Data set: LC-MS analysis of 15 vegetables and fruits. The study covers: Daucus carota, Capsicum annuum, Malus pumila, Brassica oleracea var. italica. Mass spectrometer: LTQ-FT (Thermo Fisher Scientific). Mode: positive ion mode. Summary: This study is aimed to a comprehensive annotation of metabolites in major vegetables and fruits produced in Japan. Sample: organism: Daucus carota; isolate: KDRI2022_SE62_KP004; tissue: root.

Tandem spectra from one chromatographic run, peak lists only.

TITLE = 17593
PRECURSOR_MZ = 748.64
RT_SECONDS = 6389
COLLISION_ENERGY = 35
| m/z | rel_int |
| :-: | :-: |
| 361.99 | 1.000 |
| 472.28 | 0.251 |
| 646.32 | 0.134 |
| 668.06 | 0.351 |
| 688.60 | 0.423 |
| 694.74 | 0.106 |
| 704.35 | 0.250 |
| 727.83 | 0.098 |
$$$$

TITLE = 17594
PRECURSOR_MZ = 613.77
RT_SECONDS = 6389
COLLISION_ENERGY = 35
| m/z | rel_int |
| :-: | :-: |
| 305.45 | 0.153 |
| 409.91 | 0.215 |
| 423.55 | 0.520 |
| 477.82 | 0.342 |
| 510.93 | 0.833 |
| 525.30 | 0.147 |
| 555.18 | 0.593 |
| 566.97 | 0.889 |
| 570.15 | 0.849 |
| 571.04 | 0.120 |
| 587.72 | 0.391 |
| 595.02 | 0.276 |
| 596.44 | 0.406 |
| 598.27 | 1.000 |
$$$$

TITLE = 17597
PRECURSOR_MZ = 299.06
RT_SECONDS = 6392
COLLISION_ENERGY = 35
| m/z | rel_int |
| :-: | :-: |
| 170.15 | 0.176 |
| 171.04 | 0.276 |
| 196.23 | 0.053 |
| 208.92 | 0.078 |
| 216.94 | 0.051 |
| 228.09 | 0.055 |
| 238.61 | 0.052 |
| 244.02 | 0.055 |
| 254.05 | 0.070 |
| 256.86 | 0.140 |
| 257.66 | 0.047 |
| 266.90 | 0.117 |
| 268.84 | 0.082 |
| 269.80 | 0.146 |
| 270.88 | 0.506 |
| 271.81 | 0.159 |
| 272.94 | 0.116 |
| 275.83 | 0.193 |
| 280.96 | 1.000 |
| 281.68 | 0.042 |
| 284.94 | 0.223 |
| 290.62 | 0.070 |
$$$$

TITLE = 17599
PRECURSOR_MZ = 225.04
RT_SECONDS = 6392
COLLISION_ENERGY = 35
| m/z | rel_int |
| :-: | :-: |
| 123.12 | 0.026 |
| 147.06 | 0.045 |
| 168.85 | 0.022 |
| 180.99 | 0.059 |
| 197.06 | 0.293 |
| 197.88 | 0.043 |
| 200.81 | 0.041 |
| 207.01 | 0.309 |
| 208.26 | 0.036 |
| 208.91 | 1.000 |
| 210.89 | 0.036 |
| 215.82 | 0.025 |
$$$$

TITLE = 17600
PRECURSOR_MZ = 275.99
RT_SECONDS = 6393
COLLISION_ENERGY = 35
| m/z | rel_int |
| :-: | :-: |
| 169.92 | 0.542 |
| 173.95 | 0.275 |
| 181.89 | 0.426 |
| 185.80 | 0.363 |
| 197.96 | 0.426 |
| 199.97 | 0.407 |
| 209.89 | 0.372 |
| 215.97 | 0.852 |
| 216.95 | 0.229 |
| 218.05 | 0.448 |
| 223.99 | 0.499 |
| 228.07 | 0.559 |
| 229.23 | 0.408 |
| 230.04 | 0.134 |
| 231.40 | 0.191 |
| 232.04 | 0.243 |
| 234.88 | 0.257 |
| 240.09 | 0.184 |
| 257.79 | 1.000 |
| 260.87 | 0.164 |
$$$$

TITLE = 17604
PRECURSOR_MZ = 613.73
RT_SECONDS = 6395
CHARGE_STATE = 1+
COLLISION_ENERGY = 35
| m/z | rel_int |
| :-: | :-: |
| 290.79 | 0.236 |
| 340.08 | 0.552 |
| 358.98 | 0.113 |
| 361.15 | 0.235 |
| 388.46 | 0.179 |
| 473.52 | 0.258 |
| 495.62 | 0.157 |
| 515.15 | 0.261 |
| 551.62 | 0.203 |
| 556.61 | 0.192 |
| 568.45 | 1.000 |
| 571.20 | 0.477 |
| 573.98 | 0.282 |
| 581.86 | 0.179 |
| 583.04 | 0.323 |
| 584.33 | 0.865 |
| 588.01 | 0.359 |
| 595.65 | 0.113 |
| 596.43 | 0.369 |
| 599.66 | 0.541 |
$$$$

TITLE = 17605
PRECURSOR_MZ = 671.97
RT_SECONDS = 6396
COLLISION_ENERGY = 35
| m/z | rel_int |
| :-: | :-: |
| 250.25 | 0.411 |
| 288.40 | 1.000 |
| 510.21 | 0.700 |
| 535.54 | 0.341 |
| 542.93 | 0.925 |
| 567.40 | 0.552 |
| 616.45 | 0.926 |
| 625.99 | 0.844 |
| 631.10 | 0.973 |
| 643.58 | 0.275 |
| 644.30 | 0.456 |
| 653.80 | 0.523 |
| 654.45 | 0.500 |
$$$$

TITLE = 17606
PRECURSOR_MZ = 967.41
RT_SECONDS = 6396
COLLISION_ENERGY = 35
| m/z | rel_int |
| :-: | :-: |
| 893.28 | 0.152 |
| 934.97 | 1.000 |
$$$$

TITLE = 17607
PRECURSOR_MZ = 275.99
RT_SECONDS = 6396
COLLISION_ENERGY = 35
| m/z | rel_int |
| :-: | :-: |
| 144.02 | 0.253 |
| 169.89 | 0.354 |
| 173.91 | 0.662 |
| 181.92 | 0.292 |
| 187.82 | 0.254 |
| 197.77 | 0.115 |
| 199.98 | 0.577 |
| 203.93 | 0.288 |
| 210.07 | 0.646 |
| 215.97 | 0.445 |
| 227.97 | 0.779 |
| 231.22 | 0.163 |
| 233.05 | 0.159 |
| 234.79 | 0.169 |
| 240.15 | 0.385 |
| 245.88 | 0.164 |
| 247.95 | 0.214 |
| 248.83 | 0.233 |
| 257.94 | 1.000 |
| 266.71 | 0.121 |
| 267.45 | 0.395 |
| 274.02 | 0.110 |
$$$$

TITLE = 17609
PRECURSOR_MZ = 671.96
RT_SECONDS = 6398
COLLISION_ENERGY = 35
| m/z | rel_int |
| :-: | :-: |
| 288.12 | 0.793 |
| 415.35 | 0.362 |
| 591.31 | 0.208 |
| 648.31 | 1.000 |
| 653.42 | 0.470 |
$$$$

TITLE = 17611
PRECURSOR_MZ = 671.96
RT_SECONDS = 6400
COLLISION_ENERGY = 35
| m/z | rel_int |
| :-: | :-: |
| 226.96 | 0.217 |
| 235.01 | 0.308 |
| 287.04 | 0.344 |
| 328.11 | 0.175 |
| 332.31 | 0.249 |
| 335.22 | 0.176 |
| 396.71 | 0.475 |
| 443.08 | 0.577 |
| 487.26 | 0.303 |
| 543.68 | 0.836 |
| 556.97 | 0.320 |
| 587.27 | 0.603 |
| 610.68 | 0.660 |
| 615.08 | 0.595 |
| 616.80 | 0.302 |
| 627.89 | 0.240 |
| 636.29 | 0.346 |
| 643.32 | 1.000 |
| 645.56 | 0.492 |
| 654.20 | 0.432 |
| 655.28 | 0.445 |
| 662.50 | 0.553 |
$$$$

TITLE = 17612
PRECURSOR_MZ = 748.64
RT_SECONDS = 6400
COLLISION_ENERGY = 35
| m/z | rel_int |
| :-: | :-: |
| 324.93 | 0.151 |
| 422.18 | 0.114 |
| 653.77 | 0.225 |
| 706.01 | 0.274 |
| 724.99 | 0.205 |
| 730.36 | 1.000 |
| 731.41 | 0.530 |
$$$$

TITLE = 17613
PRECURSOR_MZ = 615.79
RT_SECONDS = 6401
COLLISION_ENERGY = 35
| m/z | rel_int |
| :-: | :-: |
| 289.05 | 0.522 |
| 316.00 | 0.183 |
| 324.21 | 0.111 |
| 349.44 | 0.391 |
| 381.10 | 0.438 |
| 394.64 | 0.195 |
| 406.20 | 0.305 |
| 409.23 | 0.384 |
| 449.08 | 0.493 |
| 485.88 | 0.159 |
| 498.94 | 0.521 |
| 528.49 | 0.608 |
| 556.33 | 0.298 |
| 558.12 | 0.183 |
| 579.32 | 0.711 |
| 583.12 | 1.000 |
| 587.79 | 0.111 |
| 597.51 | 0.485 |
| 606.05 | 0.845 |
$$$$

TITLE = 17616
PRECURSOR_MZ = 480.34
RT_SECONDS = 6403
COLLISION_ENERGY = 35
| m/z | rel_int |
| :-: | :-: |
| 298.86 | 0.393 |
| 334.84 | 0.120 |
| 346.95 | 0.133 |
| 371.07 | 1.000 |
| 389.76 | 0.251 |
| 391.75 | 0.975 |
| 408.61 | 0.275 |
| 422.81 | 0.289 |
| 434.85 | 0.807 |
| 435.71 | 0.274 |
| 436.65 | 0.346 |
| 451.65 | 0.239 |
| 462.31 | 0.291 |
| 466.78 | 0.355 |
| 470.55 | 0.688 |
$$$$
